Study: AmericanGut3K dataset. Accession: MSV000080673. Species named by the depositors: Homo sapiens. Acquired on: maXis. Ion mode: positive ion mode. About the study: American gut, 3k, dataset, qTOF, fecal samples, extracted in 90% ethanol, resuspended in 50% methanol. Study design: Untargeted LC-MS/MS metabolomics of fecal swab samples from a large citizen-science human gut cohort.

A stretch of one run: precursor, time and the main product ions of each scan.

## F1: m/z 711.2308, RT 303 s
268.0949: 220 | 280.0634: 84 | 298.0713: 193 | 299.0744: 34 | 316.0850: 169 | 334.0956: 154 | 336.1216: 443 | 337.1242: 114 | 338.1167: 41 | 342.1182: 55 | 346.0950: 43 | 360.0726: 62 | 388.0833: 54 | 395.0775: 37 | 396.0762: 34 | 398.0904: 503 | 399.0910: 95 | 402.0501: 38 | 416.1008: 999 | 417.1036: 216 | 418.1075: 41 | 711.2216: 563

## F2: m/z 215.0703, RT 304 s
111.0815: 70 | 113.9563: 198 | 118.9808: 53 | 155.1457: 42 | 161.0000: 50 | 184.1151: 230 | 185.1158: 99 | 186.1190: 83 | 190.0470: 134 | 194.0933: 42 | 196.1098: 59 | 200.0334: 378 | 201.0397: 59 | 204.0694: 101 | 205.2630: 72 | 206.0564: 48 | 212.1021: 72 | 215.0700: 999

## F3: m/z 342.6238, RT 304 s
168.0818: 45 | 184.1110: 275 | 207.9735: 37 | 212.1067: 228 | 213.1087: 52 | 260.0353: 38 | 266.2809: 42 | 268.0958: 744 | 269.0965: 75 | 274.0548: 42 | 286.1123: 63 | 298.0753: 34 | 305.0839: 42 | 314.0450: 63 | 314.0847: 62 | 327.0818: 37 | 327.1150: 44 | 328.0986: 58 | 332.0472: 49 | 333.1120: 146 | 334.0947: 55 | 341.0984: 999

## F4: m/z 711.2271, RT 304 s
258.0831: 66 | 268.0933: 49 | 298.0712: 228 | 310.0831: 68 | 314.1380: 57 | 316.0902: 227 | 317.0862: 104 | 319.9752: 35 | 334.0951: 252 | 336.1197: 401 | 337.1208: 142 | 378.0872: 39 | 388.0715: 43 | 398.0918: 589 | 399.0915: 135 | 416.1005: 999 | 417.0541: 58 | 417.1046: 107 | 418.1125: 103 | 490.1750: 92 | 649.2516: 63 | 711.2232: 768

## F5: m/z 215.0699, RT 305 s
81.0680: 122 | 103.0017: 86 | 110.9723: 243 | 113.9611: 86 | 131.9268: 127 | 149.9376: 112 | 151.9375: 107 | 184.1133: 431 | 195.0535: 137 | 197.0625: 162 | 200.0417: 233 | 203.7569: 147 | 204.0404: 107 | 205.0519: 162 | 207.2643: 167 | 209.0367: 177 | 212.1111: 203 | 213.1008: 177 | 215.0680: 999

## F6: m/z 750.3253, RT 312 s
99.9742: 68 | 247.0316: 58 | 260.9202: 68 | 299.9332: 93 | 335.2164: 68 | 336.1215: 999 | 336.1571: 98 | 337.1284: 126 | 339.1434: 73 | 347.1206: 53 | 381.2381: 53 | 394.8879: 108 | 437.0583: 66 | 437.2031: 424 | 438.2082: 78 | 443.9050: 48 | 511.3563: 63 | 514.2860: 50 | 685.0406: 66 | 688.0358: 86 | 710.1431: 61 | 714.2399: 50

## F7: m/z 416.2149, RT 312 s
111.0423: 39 | 115.0572: 38 | 117.0673: 40 | 119.0588: 19 | 119.0855: 999 | 120.0892: 111 | 129.0520: 37 | 132.0358: 32 | 133.0671: 22 | 135.0787: 118 | 142.9456: 21 | 243.0569: 22 | 276.9385: 26 | 281.1375: 44 | 300.1331: 27 | 335.3608: 38 | 361.2857: 32 | 401.0275: 26 | 414.2556: 45 | 416.2118: 24

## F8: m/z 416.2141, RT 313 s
81.0307: 37 | 103.9795: 34 | 119.0853: 999 | 120.0892: 238 | 134.9163: 31 | 135.0786: 150 | 136.0823: 37 | 147.0652: 34 | 165.1648: 27 | 194.9968: 49 | 202.0185: 32 | 219.0622: 34 | 236.0115: 37 | 252.1461: 26 | 263.1242: 41 | 281.1454: 76 | 310.0435: 49 | 313.2104: 46 | 365.0208: 50 | 414.2427: 26 | 416.2091: 34

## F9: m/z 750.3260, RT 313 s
180.9221: 47 | 241.0784: 47 | 308.0850: 100 | 329.0824: 53 | 336.0286: 97 | 336.1204: 999 | 337.1223: 363 | 349.1535: 53 | 379.9214: 82 | 437.1862: 249 | 438.1831: 73 | 438.2095: 56 | 438.2374: 79 | 443.0323: 97 | 473.0586: 59 | 602.0265: 114 | 675.3571: 59 | 718.9660: 53 | 735.4915: 53

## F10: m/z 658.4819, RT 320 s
80.9469: 65 | 99.0752: 80 | 115.0784: 80 | 117.0902: 999 | 118.0984: 56 | 175.1313: 577 | 206.1671: 103 | 215.1637: 74 | 225.0745: 109 | 233.1782: 130 | 237.0476: 77 | 282.0374: 89 | 291.2099: 77 | 323.2548: 59 | 349.2499: 225 | 392.8208: 62 | 409.1728: 98 | 416.9981: 65 | 437.1914: 59 | 465.3445: 56 | 466.1945: 65 | 590.8032: 74

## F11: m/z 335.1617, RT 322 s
82.9463: 190 | 117.0361: 134 | 121.1017: 134 | 213.0485: 134 | 233.1555: 113 | 333.1459: 169 | 335.1567: 999

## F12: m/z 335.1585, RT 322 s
80.9497: 274 | 107.0851: 218 | 127.1099: 193 | 143.0598: 330 | 150.0685: 161 | 223.0593: 137 | 227.1937: 258 | 273.1644: 145 | 292.1094: 193 | 304.8802: 274 | 307.2080: 137 | 317.2432: 177 | 326.9130: 201 | 333.1254: 226 | 335.1570: 999

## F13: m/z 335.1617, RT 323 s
80.9486: 175 | 82.9418: 202 | 117.0679: 184 | 118.0019: 412 | 160.9514: 184 | 169.0967: 149 | 237.1238: 202 | 250.8734: 158 | 268.8940: 263 | 279.2326: 158 | 292.1788: 158 | 308.0802: 149 | 316.9321: 175 | 330.9141: 228 | 333.1913: 245 | 335.1660: 999

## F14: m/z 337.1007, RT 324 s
118.0704: 166 | 184.9128: 200 | 189.1223: 126 | 205.0833: 120 | 207.1022: 147 | 209.0892: 133 | 210.8931: 126 | 249.1641: 200 | 255.0938: 126 | 275.0955: 160 | 279.0146: 213 | 307.1297: 126 | 317.2163: 213 | 335.1609: 999 | 335.2138: 260

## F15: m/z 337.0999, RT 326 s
138.0582: 60 | 151.0664: 49 | 179.0489: 41 | 192.8925: 28 | 206.1308: 62 | 237.1510: 46 | 240.8710: 49 | 259.1407: 46 | 265.1703: 32 | 318.0713: 55 | 327.9933: 79 | 335.1625: 111 | 337.1047: 999

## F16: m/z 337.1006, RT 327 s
79.0192: 42 | 82.9404: 44 | 89.0561: 48 | 112.9849: 62 | 128.0603: 56 | 154.0249: 48 | 197.0748: 34 | 216.8311: 87 | 217.1224: 67 | 273.0666: 48 | 279.1612: 66 | 285.2356: 36 | 300.7400: 62 | 308.0981: 32 | 335.1617: 77 | 335.2193: 99 | 335.2522: 52 | 337.1010: 999

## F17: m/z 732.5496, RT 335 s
86.0953: 209 | 115.0789: 128 | 115.9561: 128 | 116.9622: 196 | 117.0897: 290 | 155.0140: 175 | 175.1291: 182 | 217.1435: 122 | 291.2164: 310 | 320.0154: 155 | 424.9606: 169 | 512.9528: 223 | 634.0409: 162 | 676.6074: 135 | 678.0134: 175 | 711.2806: 135 | 715.5249: 182 | 716.5176: 108 | 717.5124: 115 | 727.0254: 223 | 732.5547: 999

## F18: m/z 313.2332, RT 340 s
127.1121: 46 | 131.9689: 39 | 142.9428: 33 | 154.1015: 61 | 161.0670: 39 | 171.1362: 55 | 184.1094: 77 | 227.0224: 42 | 241.1077: 39 | 267.2342: 180 | 268.0578: 75 | 268.0950: 323 | 269.0879: 39 | 270.9878: 48 | 276.1267: 61 | 279.2315: 33 | 293.2089: 37 | 295.2306: 40 | 311.2217: 48 | 313.2331: 999

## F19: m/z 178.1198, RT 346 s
76.8886: 128 | 91.0527: 64 | 101.0014: 108 | 119.0474: 77 | 153.9322: 121 | 178.1221: 999

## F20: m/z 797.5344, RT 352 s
195.0193: 21 | 237.1025: 14 | 240.1420: 13 | 373.9521: 21 | 517.0403: 20 | 538.0104: 16 | 605.0464: 20 | 624.9672: 21 | 670.4449: 23 | 679.4471: 13 | 715.9422: 16 | 737.9238: 16 | 764.1812: 17 | 771.0412: 16 | 776.8278: 16 | 791.5657: 18 | 793.0240: 22 | 794.8419: 18 | 795.0673: 17 | 795.3326: 22 | 795.4409: 27 | 795.5436: 999

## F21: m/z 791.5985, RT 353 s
117.0917: 762 | 121.0983: 841 | 175.1349: 526 | 338.2726: 552 | 349.2752: 578 | 407.1786: 552 | 447.2858: 447 | 491.9851: 946 | 538.9351: 604 | 608.9991: 421 | 737.4778: 500 | 767.4492: 552 | 773.5615: 999

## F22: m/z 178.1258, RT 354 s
91.0547: 52 | 119.0476: 149 | 122.8810: 61 | 178.1229: 999

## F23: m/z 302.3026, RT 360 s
137.0055: 68 | 163.1422: 59 | 198.0687: 76 | 221.0056: 48 | 234.9202: 56 | 276.8699: 102 | 279.9929: 90 | 280.8529: 79 | 284.2934: 62 | 302.3053: 999

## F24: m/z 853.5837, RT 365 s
80.9458: 89 | 117.0879: 199 | 138.9081: 62 | 215.1227: 130 | 299.2563: 101 | 417.3964: 142 | 430.7888: 77 | 465.2519: 53 | 484.9193: 71 | 492.0524: 95 | 545.3538: 56 | 592.9810: 50 | 661.2213: 50 | 693.0004: 83 | 781.9091: 62 | 808.0262: 80 | 814.0316: 53 | 817.4800: 56 | 832.6131: 77 | 849.6508: 71 | 853.5768: 999

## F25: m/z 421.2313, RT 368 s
146.9757: 311 | 200.9570: 415 | 203.0505: 246 | 214.0409: 272 | 233.1748: 246 | 305.1704: 298 | 321.1480: 999 | 365.0870: 260 | 383.2991: 220 | 419.1774: 467 | 419.2913: 324

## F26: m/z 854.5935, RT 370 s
254.8201: 306 | 255.0046: 253 | 303.0640: 240 | 315.1942: 240 | 320.2283: 280 | 364.8705: 240 | 414.8002: 266 | 437.1902: 360 | 440.8870: 226 | 448.9894: 400 | 467.0718: 293 | 496.8640: 453 | 547.6846: 240 | 702.4076: 226 | 749.0482: 293 | 788.0768: 280 | 794.3704: 266 | 833.9552: 266 | 845.4809: 546 | 851.0508: 253 | 851.5630: 333 | 854.5881: 999

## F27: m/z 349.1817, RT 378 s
85.1027: 999 | 95.0851: 616 | 167.0359: 574 | 196.1302: 723 | 261.0709: 383 | 268.8497: 659 | 286.8892: 340 | 291.1444: 383 | 308.8739: 510 | 331.2786: 489

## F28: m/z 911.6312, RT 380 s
143.0111: 93 | 175.1327: 51 | 184.0733: 96 | 188.9181: 90 | 198.8614: 51 | 276.1874: 57 | 333.0215: 57 | 376.1736: 69 | 419.1461: 54 | 447.9297: 108 | 495.6866: 51 | 503.0931: 57 | 507.1874: 57 | 553.3107: 75 | 559.6943: 78 | 640.0753: 63 | 686.4103: 51 | 892.7839: 54 | 905.4172: 51 | 908.6815: 57 | 909.5745: 84 | 911.6332: 999

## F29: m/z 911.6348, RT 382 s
147.1147: 86 | 151.0783: 77 | 162.0170: 68 | 180.9764: 77 | 254.0847: 74 | 272.1456: 107 | 294.9255: 74 | 436.8427: 71 | 493.9166: 71 | 544.4146: 107 | 581.0515: 140 | 593.3073: 68 | 594.7333: 98 | 617.3576: 83 | 777.3072: 83 | 853.9410: 65 | 873.2839: 83 | 876.1168: 86 | 897.6147: 65 | 907.6868: 244 | 908.6711: 71 | 911.6361: 999

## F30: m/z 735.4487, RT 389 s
133.1053: 90 | 140.0639: 66 | 168.0740: 43 | 241.1056: 80 | 379.3229: 41 | 418.8859: 66 | 437.2141: 62 | 440.9928: 41 | 472.1366: 43 | 491.0363: 37 | 540.9134: 37 | 589.3741: 80 | 595.0259: 45 | 631.4000: 55 | 635.1658: 64 | 642.0666: 80 | 677.9722: 45 | 689.4424: 101 | 690.4434: 57 | 713.6540: 64 | 731.5108: 51 | 735.4518: 999
